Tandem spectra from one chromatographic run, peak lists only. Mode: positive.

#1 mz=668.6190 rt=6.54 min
| m/z | rel. int. |
|---|---|
| 95.055 | 3 |
| 121.038 | 3 |
| 173.038 | 4 |
| 283.251 | 100 |
| 284.256 | 18 |
| 284.800 | 7 |
| 297.265 | 3 |
| 309.270 | 4 |
| 311.284 | 93 |
| 312.287 | 23 |
| 313.296 | 3 |
| 650.552 | 7 |
| 651.558 | 5 |
| 665.604 | 3 |
| 666.488 | 5 |
| 666.600 | 15 |
| 666.692 | 3 |
| 668.617 | 45 |

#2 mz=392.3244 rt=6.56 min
| m/z | rel. int. |
|---|---|
| 106.036 | 2 |
| 134.071 | 11 |
| 135.072 | 1 |
| 140.048 | 1 |
| 146.074 | 7 |
| 147.077 | 1 |
| 149.000 | 13 |
| 150.003 | 2 |
| 177.067 | 1 |
| 295.218 | 1 |
| 320.227 | 3 |
| 321.233 | 4 |
| 322.246 | 2 |
| 334.243 | 10 |
| 335.253 | 6 |
| 336.258 | 3 |
| 390.309 | 8 |
| 392.325 | 100 |

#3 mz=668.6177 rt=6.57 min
| m/z | rel. int. |
|---|---|
| 123.017 | 3 |
| 181.066 | 2 |
| 197.060 | 2 |
| 237.092 | 2 |
| 283.251 | 100 |
| 284.255 | 13 |
| 297.264 | 3 |
| 307.178 | 2 |
| 311.284 | 93 |
| 312.289 | 20 |
| 313.292 | 4 |
| 380.251 | 3 |
| 650.559 | 11 |
| 651.553 | 6 |
| 665.641 | 2 |
| 666.482 | 5 |
| 666.598 | 12 |
| 668.619 | 42 |

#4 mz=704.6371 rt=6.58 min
| m/z | rel. int. |
|---|---|
| 105.042 | 2 |
| 121.039 | 2 |
| 267.107 | 2 |
| 299.052 | 2 |
| 355.064 | 5 |
| 359.019 | 3 |
| 394.334 | 2 |
| 583.584 | 2 |
| 585.558 | 10 |
| 586.568 | 3 |
| 662.590 | 3 |
| 701.595 | 3 |
| 701.676 | 3 |
| 702.624 | 12 |
| 702.693 | 8 |
| 704.637 | 100 |

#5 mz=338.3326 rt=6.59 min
| m/z | rel. int. |
|---|---|
| 83.055 | 3 |
| 95.055 | 3 |
| 97.072 | 4 |
| 100.045 | 3 |
| 107.057 | 2 |
| 109.074 | 3 |
| 111.054 | 3 |
| 114.065 | 3 |
| 121.075 | 3 |
| 135.092 | 3 |
| 149.109 | 2 |
| 167.973 | 100 |
| 168.976 | 8 |
| 169.968 | 12 |
| 336.175 | 4 |
| 338.331 | 4 |

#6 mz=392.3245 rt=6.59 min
| m/z | rel. int. |
|---|---|
| 134.071 | 16 |
| 135.073 | 2 |
| 140.045 | 1 |
| 149.000 | 16 |
| 150.005 | 2 |
| 295.215 | 1 |
| 320.229 | 3 |
| 321.252 | 2 |
| 322.242 | 3 |
| 323.249 | 2 |
| 333.154 | 2 |
| 390.306 | 8 |
| 392.324 | 100 |

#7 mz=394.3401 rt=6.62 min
| m/z | rel. int. |
|---|---|
| 134.071 | 11 |
| 135.074 | 1 |
| 322.244 | 3 |
| 323.253 | 3 |
| 324.250 | 1 |
| 355.245 | 1 |
| 392.325 | 12 |
| 394.341 | 100 |

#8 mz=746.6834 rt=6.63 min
| m/z | rel. int. |
|---|---|
| 105.040 | 1 |
| 121.038 | 2 |
| 193.065 | 2 |
| 395.252 | 1 |
| 571.541 | 2 |
| 613.586 | 2 |
| 627.616 | 5 |
| 628.608 | 3 |
| 629.554 | 2 |
| 664.044 | 2 |
| 706.624 | 2 |
| 709.379 | 2 |
| 743.656 | 6 |
| 743.716 | 6 |
| 744.509 | 1 |
| 744.663 | 12 |
| 744.725 | 8 |
| 746.682 | 100 |

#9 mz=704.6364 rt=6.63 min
| m/z | rel. int. |
|---|---|
| 95.056 | 2 |
| 122.070 | 2 |
| 223.048 | 2 |
| 299.053 | 4 |
| 359.023 | 3 |
| 543.513 | 2 |
| 585.562 | 11 |
| 586.567 | 4 |
| 662.595 | 3 |
| 701.493 | 2 |
| 701.553 | 4 |
| 701.645 | 4 |
| 701.721 | 2 |
| 702.524 | 2 |
| 702.623 | 15 |
| 702.684 | 7 |
| 704.636 | 100 |

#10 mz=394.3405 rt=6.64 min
| m/z | rel. int. |
|---|---|
| 134.072 | 13 |
| 135.075 | 1 |
| 322.243 | 4 |
| 323.250 | 4 |
| 324.253 | 1 |
| 392.324 | 1 |
| 394.340 | 100 |

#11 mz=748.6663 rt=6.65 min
| m/z | rel. int. |
|---|---|
| 569.494 | 2 |
| 587.502 | 3 |
| 613.592 | 5 |
| 627.607 | 9 |
| 628.605 | 4 |
| 629.551 | 4 |
| 629.607 | 3 |
| 630.554 | 3 |
| 663.535 | 3 |
| 682.657 | 2 |
| 683.654 | 2 |
| 706.621 | 2 |
| 709.384 | 4 |
| 745.504 | 6 |
| 745.672 | 5 |
| 746.503 | 3 |
| 746.683 | 100 |
| 748.665 | 90 |

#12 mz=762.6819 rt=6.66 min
| m/z | rel. int. |
|---|---|
| 121.038 | 2 |
| 156.115 | 2 |
| 184.874 | 2 |
| 394.338 | 2 |
| 593.406 | 2 |
| 627.603 | 3 |
| 641.622 | 3 |
| 642.626 | 6 |
| 643.560 | 5 |
| 643.620 | 2 |
| 644.574 | 2 |
| 718.651 | 2 |
| 759.520 | 8 |
| 759.688 | 9 |
| 760.464 | 2 |
| 760.526 | 7 |
| 760.699 | 57 |
| 762.679 | 100 |

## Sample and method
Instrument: impact HD
Run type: pooled QC
Dataset: Moorena bouillonii extracts
Keywords: Cyanobacterium, Moorena bouillonii
